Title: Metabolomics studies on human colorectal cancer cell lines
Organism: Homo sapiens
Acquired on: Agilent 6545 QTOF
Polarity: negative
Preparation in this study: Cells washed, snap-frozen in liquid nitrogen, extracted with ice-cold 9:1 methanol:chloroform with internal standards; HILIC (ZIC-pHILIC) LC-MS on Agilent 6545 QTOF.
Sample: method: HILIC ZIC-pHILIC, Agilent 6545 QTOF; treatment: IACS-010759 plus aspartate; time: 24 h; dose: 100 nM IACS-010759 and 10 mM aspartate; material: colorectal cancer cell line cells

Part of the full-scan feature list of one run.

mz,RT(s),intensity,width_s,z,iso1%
609.384,198,4.7e3,24,-,-
645.447,198,4.3e3,49,1,50
312.192,198,4.1e3,8,-,-
828.571,198,3.2e3,47,1,58
609.412,198,2.6e3,7,-,-
879.588,198,2.5e3,23,-,-
635.485,198,2.5e3,11,-,-
507.309,198,2.4e3,20,-,-
826.556,198,2.4e3,22,-,-
475.430,198,2.2e3,9,-,-
222.176,198,2.0e3,20,-,-
741.581,199,7.7e3,28,-,-
591.374,199,6.4e3,24,-,-
309.220,199,5.6e3,13,-,-
553.230,199,4.8e3,27,1,50
395.243,199,4.6e3,24,-,-
741.524,199,4.3e3,5,-,-
533.412,199,4.2e3,14,-,-
534.389,199,4.0e3,26,1,50
674.633,199,3.5e3,31,1,53
685.510,199,3.1e3,32,-,-
805.484,199,2.9e3,9,-,-
618.580,199,2.8e3,18,-,-
309.241,199,2.6e3,12,-,-
250.980,199,2.5e3,12,-,-
405.267,199,2.4e3,7,-,-
630.229,199,2.4e3,14,-,-
719.518,199,2.4e3,12,-,-
599.354,199,2.1e3,10,-,-
715.507,199,7.9e3,47,-,-
698.505,199,7.5e3,45,-,-
721.498,199,7.0e3,41,-,-
535.545,199,6.8e3,20,-,-
758.496,199,5.4e3,34,-,-
874.609,199,5.1e3,44,1,60
816.554,199,4.7e3,47,-,-
339.325,199,3.9e3,29,-,-
755.564,199,3.8e3,30,-,-
637.526,199,3.0e3,5,-,-
880.602,199,2.9e3,51,-,-
840.541,199,2.8e3,29,-,-
565.551,199,2.2e3,9,-,-
824.570,199,2.0e3,16,-,-
768.545,200,7.4e3,51,1,48
671.463,200,6.6e3,37,-,-
562.501,200,6.5e3,24,-,-
672.611,200,6.1e3,23,1,49
753.548,200,6.0e3,39,-,-
802.559,200,5.1e3,37,-,-
644.596,200,5.0e3,24,1,51
620.596,200,5.0e3,23,-,-
739.506,200,4.1e3,48,-,-
534.486,200,3.3e3,20,-,-
739.559,200,3.2e3,26,-,-
856.600,200,3.0e3,52,-,-
544.989,200,2.9e3,7,-,-
553.258,200,2.8e3,17,-,-
660.626,200,2.6e3,15,-,-
697.480,200,2.5e3,26,-,-
825.661,200,2.4e3,22,-,-
660.506,200,2.3e3,21,-,-
669.375,200,1.9e3,7,-,-
543.439,201,7.2e3,26,1,48
713.550,201,6.1e3,28,-,-
830.587,201,5.8e3,45,1,58
751.543,201,5.3e3,43,-,-
433.139,201,3.9e3,26,-,-
309.278,201,3.4e3,14,-,-
758.562,201,3.2e3,45,-,-
709.606,201,3.0e3,42,-,-
592.584,201,3.0e3,22,-,-
664.622,201,2.8e3,18,-,-
610.386,201,2.5e3,18,-,-
522.484,201,2.2e3,6,-,-
701.529,201,8.8e3,43,-,-
370.277,201,7.3e3,37,-,-
777.574,201,6.0e3,26,-,-
854.587,201,5.7e3,43,-,-
870.587,201,5.5e3,33,-,-
740.523,201,4.8e3,37,-,-
245.003,201,3.6e3,103,-,-
650.636,201,3.3e3,26,-,-
687.529,201,3.1e3,26,-,-
438.257,201,2.8e3,14,-,-
534.558,201,2.6e3,25,-,-
690.499,201,2.3e3,14,-,-
593.374,201,2.0e3,11,-,-
340.201,202,6.9e3,29,-,-
796.557,202,4.9e3,44,-,-
599.504,202,3.9e3,27,-,-
756.563,202,3.7e3,39,-,-
539.522,202,3.5e3,24,-,-
686.512,202,3.0e3,25,-,-
254.240,202,2.9e3,28,-,-
457.101,202,2.2e3,19,-,-
868.562,203,6.4e3,40,-,-
284.287,203,6.0e3,33,-,-
303.232,203,5.6e3,30,-,-
266.150,203,5.5e3,22,-,-
845.574,203,5.3e3,34,-,-
